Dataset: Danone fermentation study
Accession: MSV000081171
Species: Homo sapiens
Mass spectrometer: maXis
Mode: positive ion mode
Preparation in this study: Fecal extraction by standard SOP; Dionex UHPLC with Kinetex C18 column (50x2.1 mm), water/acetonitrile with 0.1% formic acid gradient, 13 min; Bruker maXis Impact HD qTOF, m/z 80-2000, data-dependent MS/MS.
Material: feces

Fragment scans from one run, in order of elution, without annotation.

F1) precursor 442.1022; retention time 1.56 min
105.0371 : 45
123.0477 : 41
139.0401 : 100
177.0555 : 45
181.9531 : 24
184.0081 : 38
213.0101 : 25
233.0805 : 29
239.0898 : 26
241.1032 : 33
291.0835 : 83
326.0337 : 37
335.0952 : 25
335.7734 : 29
337.1078 : 37
355.0477 : 33
389.0863 : 34
396.0321 : 33
399.0786 : 57
407.0541 : 32
416.0700 : 25
417.0767 : 47

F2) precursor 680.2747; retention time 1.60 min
258.0515 : 4
267.0196 : 4
277.0556 : 4
322.7600 : 5
323.0978 : 4
335.0181 : 6
337.1046 : 58
338.1089 : 11
347.0828 : 5
353.9961 : 6
364.9862 : 4
365.1353 : 100
366.1382 : 19
367.1552 : 6
418.0899 : 4
450.1971 : 4
475.3346 : 4
496.0303 : 4
500.8565 : 4
533.1377 : 5
539.0102 : 4
637.5560 : 4

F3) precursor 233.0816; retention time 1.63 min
105.0308 : 6
152.0393 : 9
163.0739 : 7
163.9762 : 7
178.9965 : 14
188.8992 : 7
198.0168 : 6
205.0179 : 6
211.9299 : 10
214.1188 : 10
215.0250 : 12
227.0308 : 6
233.0780 : 100

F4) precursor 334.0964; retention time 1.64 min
105.0327 : 12
120.9019 : 6
123.0424 : 4
144.0823 : 5
149.0192 : 6
149.0606 : 100
150.0247 : 4
150.0390 : 4
150.0619 : 18
151.0704 : 5
204.0340 : 8
209.0090 : 3
210.8023 : 5
222.0519 : 3
231.0229 : 3
262.9509 : 4
284.8818 : 3
299.0816 : 3
315.0729 : 5
317.1255 : 3
325.8055 : 4
327.0462 : 3

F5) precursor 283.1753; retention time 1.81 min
87.0476 : 7
89.0599 : 84
95.0803 : 7
105.0338 : 6
125.0609 : 5
133.0869 : 91
151.0342 : 7
177.1118 : 31
193.0610 : 5
195.1240 : 13
197.0496 : 5
217.0711 : 5
221.1366 : 6
226.1130 : 5
227.0363 : 6
239.1465 : 14
244.0664 : 5
250.0262 : 7
261.0346 : 6
265.1429 : 9
266.1407 : 7
283.1729 : 100

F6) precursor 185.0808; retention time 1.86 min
99.0057 : 8
112.1123 : 8
117.9838 : 40
123.0773 : 6
125.0625 : 16
127.0769 : 8
135.9903 : 6
139.0790 : 6
139.9799 : 6
140.0474 : 12
146.0218 : 8
149.0553 : 6
153.0579 : 40
156.0867 : 8
160.9734 : 6
161.9680 : 15
165.9390 : 6
166.0983 : 7
170.0440 : 6
174.0702 : 7
179.9789 : 17
185.0826 : 100

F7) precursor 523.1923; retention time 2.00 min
134.9767 : 5
140.0669 : 6
149.0580 : 5
209.0783 : 10
267.1331 : 8
283.1584 : 9
337.1053 : 100
338.1064 : 16
339.1137 : 6
345.6882 : 8
412.0972 : 10
413.0477 : 6
444.4789 : 6
463.0930 : 7
464.0031 : 6
473.9918 : 6
498.4892 : 8
499.0031 : 7
500.4910 : 6
507.4944 : 6
507.9790 : 6
510.1313 : 11

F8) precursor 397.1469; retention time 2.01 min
105.0351 : 5
116.0760 : 4
167.0678 : 5
173.9836 : 5
194.0583 : 5
197.0123 : 4
209.0802 : 19
215.0210 : 4
216.0614 : 5
217.0094 : 4
217.0737 : 5
229.0334 : 5
235.0992 : 3
243.0258 : 5
261.0617 : 4
305.0864 : 4
305.9856 : 4
323.0682 : 5
323.3930 : 4
337.1076 : 14
366.1299 : 4
397.1451 : 100

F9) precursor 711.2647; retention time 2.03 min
123.0432 : 8
139.0369 : 12
185.0818 : 9
233.0504 : 9
235.0987 : 9
249.9934 : 11
267.0650 : 11
277.0694 : 10
307.0594 : 10
323.1348 : 9
337.1032 : 27
365.1339 : 26
366.1079 : 9
366.1396 : 22
397.1412 : 100
410.0937 : 16
417.0934 : 9
428.0438 : 9
446.1326 : 9
495.4820 : 10
534.1341 : 9
560.1666 : 10

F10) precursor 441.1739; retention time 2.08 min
118.1017 : 4
120.0751 : 4
124.0414 : 3
165.0612 : 4
173.0425 : 5
179.0020 : 3
239.0713 : 3
241.0063 : 4
271.0730 : 5
274.0810 : 6
277.9641 : 5
278.8431 : 4
282.1175 : 4
316.7930 : 4
330.9278 : 3
367.2015 : 4
382.1966 : 4
388.0731 : 5
399.1019 : 6
402.0865 : 3
410.1627 : 5
441.1735 : 100

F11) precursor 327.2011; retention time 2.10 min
84.0753 : 7
89.0601 : 91
119.0037 : 7
133.0854 : 48
134.0894 : 7
155.0609 : 7
177.1088 : 51
212.0978 : 7
228.0368 : 11
232.1216 : 7
239.1478 : 8
251.7287 : 7
254.8805 : 7
277.0468 : 9
283.0196 : 7
283.1731 : 14
302.1005 : 7
311.1360 : 8
325.1321 : 9
325.1640 : 10
325.2113 : 11
327.1988 : 100

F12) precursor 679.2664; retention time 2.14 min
200.0422 : 3
217.0240 : 3
241.1425 : 4
251.1181 : 3
337.0585 : 5
337.1052 : 43
338.0314 : 3
338.1068 : 10
339.1104 : 5
347.0594 : 3
365.0400 : 3
365.1371 : 100
366.1383 : 14
367.1373 : 3
376.9249 : 4
389.0493 : 4
394.2228 : 3
410.4955 : 3
483.9835 : 4
514.6237 : 4
528.9608 : 3
585.4155 : 3

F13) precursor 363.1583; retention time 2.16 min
89.0607 : 29
106.0312 : 22
140.9865 : 30
149.0513 : 22
151.0536 : 30
153.0033 : 24
163.0802 : 40
164.9306 : 21
165.0525 : 25
172.9853 : 29
177.0847 : 23
196.0659 : 27
218.1276 : 21
237.0774 : 22
251.0496 : 26
254.0605 : 24
258.9803 : 27
267.0652 : 26
275.0139 : 27
295.1109 : 21
303.0847 : 29
363.1636 : 100

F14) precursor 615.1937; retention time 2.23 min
183.0763 : 5
205.0935 : 6
233.0361 : 4
243.0526 : 4
246.9225 : 5
284.0636 : 5
291.1281 : 5
296.0856 : 4
299.1425 : 10
301.0771 : 5
337.0234 : 4
337.1051 : 100
338.1048 : 16
339.1079 : 5
340.1255 : 5
355.0782 : 4
356.1371 : 4
421.4734 : 6
432.2167 : 5
469.0622 : 5
471.1779 : 4
613.3105 : 5

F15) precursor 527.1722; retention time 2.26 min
86.0950 : 7
199.2102 : 11
200.0473 : 8
201.1013 : 8
227.1227 : 10
253.0862 : 9
268.9828 : 10
279.0544 : 8
281.0966 : 7
283.1507 : 15
297.1285 : 8
298.0305 : 10
301.0643 : 7
325.0181 : 7
337.1079 : 19
338.1013 : 13
359.0278 : 9
378.1765 : 9
401.1578 : 8
466.1757 : 12
479.1462 : 7
527.1754 : 100

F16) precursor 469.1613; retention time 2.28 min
112.1209 : 70
119.0503 : 60
137.0562 : 50
140.0409 : 58
149.0606 : 62
157.0635 : 52
157.0837 : 50
169.0060 : 66
172.1387 : 60
181.0408 : 56
224.0665 : 60
261.1121 : 74
265.0666 : 68
279.0871 : 56
283.1577 : 100
315.0834 : 68
317.0997 : 84
337.1197 : 56
352.1305 : 52
414.9445 : 80
439.1559 : 64
467.2043 : 66

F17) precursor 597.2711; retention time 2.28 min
157.1073 : 5
213.0192 : 5
265.1438 : 6
268.1308 : 5
277.0785 : 4
281.1374 : 15
283.1505 : 100
284.1619 : 10
315.0787 : 5
319.0685 : 4
334.1368 : 4
337.1069 : 37
338.1148 : 14
365.1419 : 5
407.0804 : 5
412.0897 : 6
514.9415 : 5
524.0759 : 5
529.5137 : 5
548.6481 : 5
594.1649 : 5
595.1710 : 9

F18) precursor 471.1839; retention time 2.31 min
113.0221 : 8
149.0607 : 10
155.0688 : 12
159.0334 : 11
170.0590 : 11
182.0760 : 11
223.1100 : 9
234.0819 : 20
249.1065 : 10
260.1257 : 11
267.1221 : 10
277.1151 : 9
320.1602 : 11
337.0502 : 10
347.0206 : 11
373.0017 : 12
382.1645 : 18
394.3212 : 12
424.0077 : 9
439.1817 : 11
462.1774 : 9
471.1844 : 100

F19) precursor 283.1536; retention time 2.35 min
105.0339 : 2
141.0908 : 4
149.0056 : 3
153.0544 : 3
153.1288 : 4
163.0700 : 3
178.9509 : 2
182.0351 : 3
183.0849 : 3
195.0053 : 4
215.0184 : 3
222.1232 : 3
227.1158 : 2
240.9019 : 3
247.0795 : 3
256.9967 : 3
265.0682 : 3
265.1108 : 3
265.1411 : 15
279.0779 : 3
281.1371 : 8
283.1501 : 100

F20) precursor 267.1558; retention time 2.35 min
99.0426 : 7
112.0874 : 8
115.0340 : 7
117.0639 : 8
131.0869 : 7
145.0706 : 8
159.0760 : 19
159.1121 : 8
161.0162 : 8
171.0478 : 7
173.0584 : 11
180.9438 : 10
208.9624 : 8
216.0802 : 7
237.0870 : 9
243.0430 : 9
243.9196 : 9
249.0782 : 10
249.1134 : 34
251.1295 : 9
256.0612 : 8
267.1561 : 100

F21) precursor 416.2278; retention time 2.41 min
84.0793 : 11
89.0613 : 23
117.0858 : 8
132.1047 : 8
133.0558 : 8
133.0843 : 29
134.0927 : 9
170.0602 : 13
177.0946 : 8
177.1131 : 19
202.1048 : 16
216.1226 : 21
229.0876 : 13
239.1570 : 11
274.0855 : 18
327.1984 : 10
339.3903 : 8
353.2238 : 11
357.2058 : 10
371.0599 : 11
399.1633 : 8
416.2243 : 100

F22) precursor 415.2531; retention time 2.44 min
88.0613 : 8
89.0595 : 56
133.0853 : 72
134.0888 : 10
141.0926 : 8
144.8913 : 13
149.0116 : 12
157.1029 : 8
177.1096 : 54
197.2348 : 13
202.1046 : 14
203.0381 : 11
239.1463 : 15
283.0412 : 9
294.0873 : 9
308.0748 : 9
327.2067 : 16
334.0915 : 10
371.2288 : 12
376.1469 : 10
413.2221 : 34
415.2573 : 100

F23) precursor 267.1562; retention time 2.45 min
99.0427 : 8
141.0759 : 6
157.0894 : 28
175.0232 : 8
175.0940 : 12
176.0970 : 11
179.0023 : 7
180.9932 : 7
191.0162 : 6
204.0753 : 8
205.1242 : 10
213.0998 : 6
214.1118 : 8
229.0180 : 7
231.1215 : 18
232.1235 : 13
245.0388 : 11
248.1697 : 9
249.1179 : 11
265.1071 : 7
265.1453 : 9
267.1544 : 100

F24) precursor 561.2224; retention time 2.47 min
149.0582 : 1
157.0173 : 2
167.0684 : 2
187.0238 : 1
195.0342 : 3
213.0441 : 21
217.0868 : 1
231.0545 : 42
232.0549 : 2
235.0453 : 2
247.0960 : 1
249.0641 : 48
250.0687 : 4
337.1039 : 2
385.1282 : 1
387.0587 : 2
387.1324 : 100
388.1353 : 16
389.1381 : 5
391.1193 : 2
405.1412 : 5
527.1556 : 2

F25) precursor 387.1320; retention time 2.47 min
84.0806 : 4
95.0876 : 4
139.0059 : 6
157.0195 : 4
157.0450 : 4
167.1051 : 5
174.0986 : 4
175.0295 : 6
195.0293 : 12
195.0524 : 4
209.1768 : 4
213.0437 : 47
231.0536 : 75
232.0601 : 9
249.0647 : 100
250.0677 : 7
270.1666 : 4
301.0976 : 4
353.6518 : 5
385.1285 : 5
385.2382 : 8
387.1318 : 85

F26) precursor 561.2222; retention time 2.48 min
167.0733 : 3
179.0897 : 2
213.0437 : 12
231.0544 : 36
249.0630 : 57
250.0700 : 15
263.0641 : 3
267.0693 : 2
291.0927 : 3
293.0723 : 2
305.1324 : 3
337.1039 : 9
338.1103 : 3
384.1574 : 2
385.1614 : 6
385.2082 : 3
385.2959 : 3
387.1316 : 100
388.1377 : 14
389.1331 : 4
405.1404 : 7
559.1727 : 3

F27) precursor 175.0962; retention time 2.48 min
83.0848 : 33
87.0796 : 4
93.0704 : 7
105.0466 : 7
111.0813 : 18
122.0191 : 6
133.9228 : 6
139.0752 : 9
157.0862 : 61
164.9987 : 6
175.0943 : 100

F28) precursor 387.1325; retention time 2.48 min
83.0112 : 12
127.0434 : 8
167.0406 : 8
195.0047 : 8
195.0296 : 15
202.0954 : 8
209.1501 : 12
213.0428 : 44
220.0700 : 8
225.1559 : 10
227.1631 : 18
231.0520 : 79
249.0656 : 100
250.0652 : 15
257.0721 : 8
285.0908 : 12
301.1136 : 11
303.7975 : 8
367.2048 : 12
385.1724 : 10
385.2178 : 17
387.1329 : 98

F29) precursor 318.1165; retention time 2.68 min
78.0409 : 12
85.0293 : 18
101.0636 : 10
105.0318 : 17
129.0577 : 10
149.0599 : 100
150.0645 : 90
176.2116 : 13
185.0526 : 15
193.0632 : 9
193.1346 : 11
201.0270 : 9
218.0529 : 11
229.1243 : 9
230.0711 : 11
258.0131 : 9
280.0771 : 9
281.1701 : 9
294.0662 : 14
301.1746 : 9
306.0994 : 9
316.1425 : 10

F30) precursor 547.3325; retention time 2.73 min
89.0614 : 57
123.1193 : 11
131.0528 : 11
133.0864 : 52
167.0686 : 12
177.1120 : 75
178.1069 : 18
221.1391 : 19
227.0562 : 10
231.0944 : 12
233.0796 : 13
249.1134 : 13
273.0232 : 11
277.1634 : 10
307.1516 : 11
337.1073 : 100
338.1022 : 22
445.1923 : 18
489.1166 : 13
545.1969 : 28
545.3140 : 13
547.3364 : 59

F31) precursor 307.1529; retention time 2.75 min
118.0846 : 6
133.1025 : 6
141.0716 : 6
149.0580 : 12
166.0950 : 6
167.0658 : 9
167.1070 : 6
173.1130 : 9
180.0271 : 6
181.0154 : 7
193.0841 : 6
206.0879 : 7
226.1455 : 6
249.1111 : 6
259.0940 : 7
267.0680 : 8
275.0811 : 8
288.0980 : 7
289.1385 : 21
290.1369 : 14
305.1258 : 18
307.1501 : 100

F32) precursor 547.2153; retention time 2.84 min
137.0566 : 7
161.8313 : 6
177.0063 : 5
233.0769 : 15
245.0729 : 7
246.0712 : 7
263.0816 : 7
267.1554 : 24
285.0750 : 7
285.1297 : 100
286.1301 : 13
301.0945 : 10
304.1314 : 6
305.1391 : 7
319.1064 : 15
337.1045 : 62
338.1106 : 8
413.6661 : 5
445.1878 : 7
545.2086 : 8
545.2670 : 14
547.2139 : 56

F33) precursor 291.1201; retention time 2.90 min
83.0850 : 4
99.0822 : 3
105.0687 : 3
153.0878 : 4
165.0720 : 5
166.1191 : 3
175.9920 : 3
187.0619 : 3
190.9850 : 3
206.0993 : 4
208.0881 : 4
211.0687 : 4
247.0925 : 3
250.0896 : 6
256.9503 : 6
259.0495 : 3
262.1155 : 3
263.0670 : 3
267.1443 : 3
273.1576 : 5
289.1220 : 5
291.1210 : 100

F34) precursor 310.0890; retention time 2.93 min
98.9770 : 48
109.0990 : 40
153.0432 : 30
167.0704 : 100
169.0847 : 39
170.0381 : 34
173.1305 : 30
197.0236 : 31
205.1203 : 40
207.0228 : 31
209.0112 : 33
216.0565 : 36
217.0974 : 45
223.0958 : 35
227.0583 : 54
227.0931 : 33
248.0539 : 33
263.0775 : 62
293.1566 : 34
295.0752 : 34
308.1514 : 39
310.0878 : 52

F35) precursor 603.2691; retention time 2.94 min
209.0481 : 5
227.0585 : 15
228.0618 : 1
245.0691 : 39
246.0721 : 4
263.0795 : 46
264.0835 : 6
281.0916 : 2
415.1634 : 100
416.1681 : 22
417.1686 : 4
433.1750 : 6
434.1763 : 1

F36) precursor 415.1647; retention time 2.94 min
85.0431 : 2
135.0128 : 3
145.0634 : 2
167.0682 : 4
171.0332 : 8
183.0310 : 3
189.0439 : 7
199.0655 : 3
201.0444 : 4
205.0838 : 6
209.0469 : 9
217.0834 : 4
227.0592 : 21
245.0694 : 94
247.0675 : 3
263.0794 : 81
264.0809 : 5
281.0987 : 4
353.1047 : 3
413.1850 : 4
413.2684 : 3
415.1638 : 100

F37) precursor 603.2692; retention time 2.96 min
209.0473 : 4
227.0592 : 16
245.0692 : 33
246.0732 : 4
263.0801 : 38
264.0819 : 4
265.0856 : 1
281.0897 : 3
415.1642 : 100
416.1672 : 19
417.1676 : 4
419.1591 : 1
433.1770 : 6

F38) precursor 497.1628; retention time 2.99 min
107.0474 : 8
151.0400 : 14
159.0784 : 8
179.0304 : 8
181.0503 : 7
195.0763 : 11
211.0566 : 11
224.1098 : 8
263.9597 : 9
264.0834 : 8
277.1519 : 9
285.1548 : 11
307.0996 : 8
307.1440 : 18
308.1594 : 13
334.1123 : 10
406.1499 : 9
414.0247 : 8
428.0840 : 9
465.0815 : 14
495.1862 : 8
497.1640 : 100

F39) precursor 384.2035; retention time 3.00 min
119.0865 : 6
131.0652 : 5
137.1334 : 5
144.0582 : 7
169.0973 : 6
174.0696 : 6
210.1217 : 5
211.1174 : 6
245.0337 : 5
266.0214 : 5
266.1025 : 5
291.1046 : 8
307.1476 : 5
330.0720 : 6
368.1387 : 5
368.1783 : 6
373.2965 : 6
373.7071 : 6
374.2186 : 5
376.0843 : 5
382.2306 : 8
384.2028 : 100

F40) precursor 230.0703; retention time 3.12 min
105.0330 : 100
106.0388 : 10
119.0054 : 5
142.0228 : 3
145.0186 : 4
149.0600 : 48
150.0630 : 17
151.0661 : 3
155.0784 : 3
155.1093 : 4
160.9870 : 3
163.0282 : 20
179.0013 : 23
181.0399 : 14
197.0166 : 15
198.0147 : 4
199.0126 : 6
207.0545 : 5
212.0995 : 9
213.1045 : 8
215.0217 : 37
230.0693 : 73

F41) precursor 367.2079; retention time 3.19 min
119.0936 : 4
128.0509 : 3
151.0415 : 3
153.0569 : 3
167.0720 : 3
199.1327 : 3
209.0777 : 4
214.1041 : 3
233.0133 : 3
249.1503 : 3
251.1255 : 26
252.1282 : 6
276.2089 : 3
291.1570 : 4
294.1442 : 3
309.1656 : 8
349.2018 : 8
351.2145 : 3
363.7467 : 4
364.3879 : 3
365.1378 : 100
365.1983 : 18

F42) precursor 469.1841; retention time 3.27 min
99.0354 : 9
124.1223 : 10
133.0939 : 13
177.1254 : 10
212.9239 : 14
233.1344 : 13
235.0629 : 9
269.1399 : 11
295.1514 : 8
309.1585 : 10
320.1074 : 9
365.2049 : 10
411.2437 : 9
421.1189 : 12
424.0182 : 10
432.2596 : 10
450.0382 : 9
466.2469 : 11
467.2302 : 12
467.2729 : 12
467.3041 : 10
469.1822 : 100

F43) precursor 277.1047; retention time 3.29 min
83.0491 : 1
117.0715 : 2
134.0998 : 2
136.9897 : 1
146.0368 : 2
147.1191 : 2
167.1523 : 2
175.0054 : 3
177.0877 : 1
178.0877 : 2
197.0105 : 1
205.0882 : 2
218.1543 : 1
229.0506 : 2
237.0706 : 1
249.0596 : 3
256.0757 : 2
256.1137 : 2
258.1815 : 2
260.0919 : 3
267.0896 : 2
277.1034 : 100

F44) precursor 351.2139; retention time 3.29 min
95.0912 : 4
99.0759 : 4
119.0394 : 4
121.0626 : 4
149.0554 : 3
150.0985 : 3
195.1017 : 4
220.0300 : 5
229.0980 : 4
232.0997 : 4
235.0924 : 13
246.1462 : 3
277.2192 : 3
278.1125 : 4
293.1397 : 18
300.1599 : 3
307.2406 : 4
313.1721 : 4
318.2157 : 4
333.1639 : 6
349.1925 : 12
351.2118 : 100

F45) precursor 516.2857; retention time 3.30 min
109.0963 : 7
115.0402 : 7
119.0824 : 10
120.0908 : 9
135.1152 : 14
143.1064 : 7
147.1221 : 7
148.9898 : 11
166.0876 : 9
173.1395 : 7
181.0431 : 8
191.1451 : 11
193.1596 : 38
211.1699 : 100
212.1735 : 19
229.0545 : 7
238.0288 : 8
315.1158 : 7
353.0945 : 7
485.4605 : 8
513.2655 : 7
516.2841 : 78

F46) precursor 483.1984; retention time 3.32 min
148.1156 : 5
169.0067 : 6
181.0403 : 5
207.1045 : 6
218.1290 : 7
239.1622 : 6
246.9575 : 6
269.1133 : 5
307.1678 : 8
337.0936 : 6
375.1185 : 8
408.1777 : 7
418.1974 : 6
431.2282 : 6
441.0401 : 6
446.4888 : 7
468.2905 : 5
479.5119 : 5
480.2591 : 7
481.1933 : 7
481.2693 : 8
483.2012 : 100

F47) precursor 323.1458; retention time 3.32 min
122.0966 : 2
126.0866 : 2
136.0748 : 7
137.0811 : 2
160.0700 : 2
168.1014 : 18
169.1064 : 3
172.9717 : 2
178.0866 : 4
187.0725 : 2
196.0938 : 3
215.0214 : 2
233.1603 : 2
259.0707 : 2
275.1738 : 3
293.1847 : 2
294.1793 : 2
303.1045 : 2
303.1697 : 7
304.1655 : 2
321.1839 : 8
323.1460 : 100

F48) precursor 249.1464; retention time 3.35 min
105.0336 : 4
135.1115 : 5
166.0107 : 4
176.0811 : 5
176.1315 : 5
179.0973 : 4
183.0239 : 4
183.1348 : 5
189.0842 : 5
208.1021 : 8
210.0755 : 6
220.1285 : 3
231.0277 : 4
233.1533 : 3
249.1465 : 100

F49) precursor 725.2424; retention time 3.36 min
119.0542 : 9
149.0583 : 14
161.0551 : 9
181.0513 : 18
183.1213 : 12
212.0240 : 10
223.0637 : 12
269.0915 : 11
285.0795 : 12
337.1458 : 10
351.2314 : 14
364.1910 : 10
382.4478 : 10
393.2404 : 10
405.0947 : 10
409.1820 : 10
435.2266 : 9
451.1941 : 9
468.2547 : 10
483.2074 : 13
721.3744 : 10
725.2457 : 100

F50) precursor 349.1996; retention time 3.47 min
91.0537 : 6
95.0853 : 7
105.0346 : 14
121.0992 : 6
144.0623 : 8
145.1014 : 6
149.0625 : 8
151.0947 : 6
155.1045 : 7
163.0335 : 6
167.0241 : 7
195.1038 : 9
214.1391 : 7
252.1282 : 8
331.2482 : 8
333.2049 : 7
333.2310 : 9
337.1435 : 11
346.2645 : 8
347.1816 : 15
347.2189 : 8
349.1967 : 100

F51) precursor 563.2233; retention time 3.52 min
199.0407 : 3
244.9937 : 3
245.1183 : 4
249.0685 : 3
249.1105 : 17
251.0990 : 3
251.1304 : 4
264.0194 : 3
278.0831 : 3
300.1610 : 3
335.1859 : 4
337.0276 : 4
337.1037 : 100
338.1088 : 13
339.1213 : 5
415.0108 : 3
417.1637 : 3
429.9511 : 5
459.1971 : 4
460.1739 : 3
480.2362 : 3
513.2467 : 3

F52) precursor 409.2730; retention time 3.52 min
99.0407 : 9
109.0663 : 14
123.0373 : 12
152.0558 : 9
191.1528 : 10
193.0898 : 9
203.0777 : 13
237.1576 : 45
238.1606 : 13
239.0333 : 12
251.1277 : 40
285.0986 : 9
291.1583 : 11
299.0275 : 10
326.1211 : 14
333.2199 : 10
335.1524 : 15
353.2053 : 13
365.1498 : 13
373.2211 : 15
393.2198 : 16
407.2021 : 100

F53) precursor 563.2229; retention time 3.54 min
172.9906 : 9
174.1104 : 11
174.9871 : 8
182.0853 : 8
189.0554 : 8
196.0327 : 9
202.0693 : 11
209.1132 : 11
213.0967 : 8
249.1092 : 18
257.0635 : 9
335.1643 : 12
337.1077 : 100
338.1005 : 13
340.0929 : 9
353.1462 : 8
361.2059 : 9
420.6936 : 10
456.8239 : 10
524.2870 : 9
547.1638 : 9
560.3784 : 10

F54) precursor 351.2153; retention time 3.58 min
105.0368 : 3
123.0401 : 2
147.1208 : 2
165.0515 : 2
186.0756 : 2
188.1210 : 2
226.0785 : 2
229.1979 : 2
231.1758 : 2
241.1125 : 2
257.1167 : 1
285.1848 : 3
297.0489 : 2
308.1075 : 2
309.1599 : 2
333.1970 : 2
334.1784 : 2
349.0646 : 2
349.1306 : 2
349.1640 : 3
349.1962 : 11
351.2129 : 100

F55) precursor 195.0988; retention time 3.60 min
89.0459 : 7
97.9928 : 4
105.0355 : 6
135.0463 : 21
146.9822 : 6
151.0433 : 6
154.1217 : 7
169.0156 : 6
171.0615 : 7
171.9363 : 5
172.9548 : 4
174.0421 : 9
176.1093 : 10
186.0841 : 5
195.0965 : 100

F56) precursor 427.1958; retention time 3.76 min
121.0652 : 7
139.0368 : 5
143.1058 : 7
152.0367 : 5
156.1099 : 5
167.1109 : 7
174.0998 : 8
197.0791 : 5
209.0750 : 6
210.1444 : 5
259.0186 : 5
275.0979 : 5
277.0690 : 5
302.8723 : 5
383.1931 : 5
410.1911 : 7
410.2533 : 6
419.1379 : 7
419.2095 : 5
425.2140 : 100
425.4619 : 5
427.1971 : 55

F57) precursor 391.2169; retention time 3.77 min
83.0901 : 9
122.1053 : 8
125.0984 : 10
139.0734 : 9
175.0981 : 18
213.1124 : 22
217.1444 : 37
223.0289 : 8
231.1020 : 14
240.9969 : 9
263.1331 : 16
279.1420 : 8
287.1099 : 8
326.8893 : 9
353.2377 : 8
355.2111 : 9
372.2252 : 10
373.2221 : 100
374.2249 : 24
375.2228 : 12
377.9009 : 9
389.1925 : 26

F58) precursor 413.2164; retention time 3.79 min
119.0779 : 7
135.0752 : 5
153.0866 : 5
165.1245 : 9
179.0018 : 6
209.1083 : 6
233.0903 : 5
236.1900 : 5
263.1257 : 6
281.0948 : 5
289.1393 : 6
314.1700 : 5
358.0250 : 8
359.0847 : 6
359.8673 : 7
395.1355 : 6
395.2005 : 6
411.1583 : 7
411.1985 : 21
411.2399 : 9
411.2763 : 5
413.2147 : 100

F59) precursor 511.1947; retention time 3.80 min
143.0701 : 8
165.0966 : 10
172.1269 : 8
212.1453 : 7
237.1175 : 10
265.9626 : 7
268.9739 : 7
271.1558 : 8
273.1121 : 12
292.0993 : 8
327.1136 : 10
337.1275 : 9
402.1061 : 9
446.9451 : 8
461.3236 : 8
481.2498 : 8
496.2573 : 8
508.3299 : 8
509.1958 : 8
509.2367 : 10
509.3224 : 9
511.1937 : 100

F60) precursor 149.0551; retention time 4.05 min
105.0004 : 5
105.0341 : 43
106.0368 : 3
126.9933 : 3
134.1016 : 4
135.1052 : 8
136.1082 : 3
149.0591 : 100

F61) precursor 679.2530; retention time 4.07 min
163.0342 : 4
179.0047 : 5
239.0699 : 4
266.1048 : 5
266.1689 : 5
271.0943 : 5
281.1682 : 4
337.1031 : 61
338.1069 : 12
339.1110 : 6
347.1259 : 4
349.1877 : 5
353.1810 : 4
353.2310 : 19
363.1750 : 7
365.1382 : 100
366.1370 : 36
369.2149 : 4
387.1959 : 4
397.1035 : 4
538.5046 : 4
545.1982 : 4

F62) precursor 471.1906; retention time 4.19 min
125.0977 : 5
145.0659 : 4
171.0376 : 6
173.0238 : 5
209.0543 : 6
227.0609 : 17
241.0763 : 6
245.0685 : 25
245.1405 : 5
246.0799 : 7
263.0802 : 41
289.1017 : 4
301.0977 : 38
319.1022 : 9
355.1223 : 5
441.2628 : 4
455.2289 : 5
468.2738 : 5
468.3347 : 4
469.1107 : 5
469.2657 : 4
471.1906 : 100

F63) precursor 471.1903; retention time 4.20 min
163.0400 : 6
207.1001 : 5
209.0511 : 11
214.1071 : 5
227.0593 : 23
227.1284 : 6
241.0757 : 5
244.0801 : 6
245.0681 : 30
245.1383 : 10
263.0784 : 26
283.1884 : 5
301.1015 : 11
311.1136 : 5
319.1081 : 6
419.2027 : 5
453.1372 : 5
453.2519 : 7
460.1338 : 5
469.2601 : 7
469.2885 : 5
471.1895 : 100
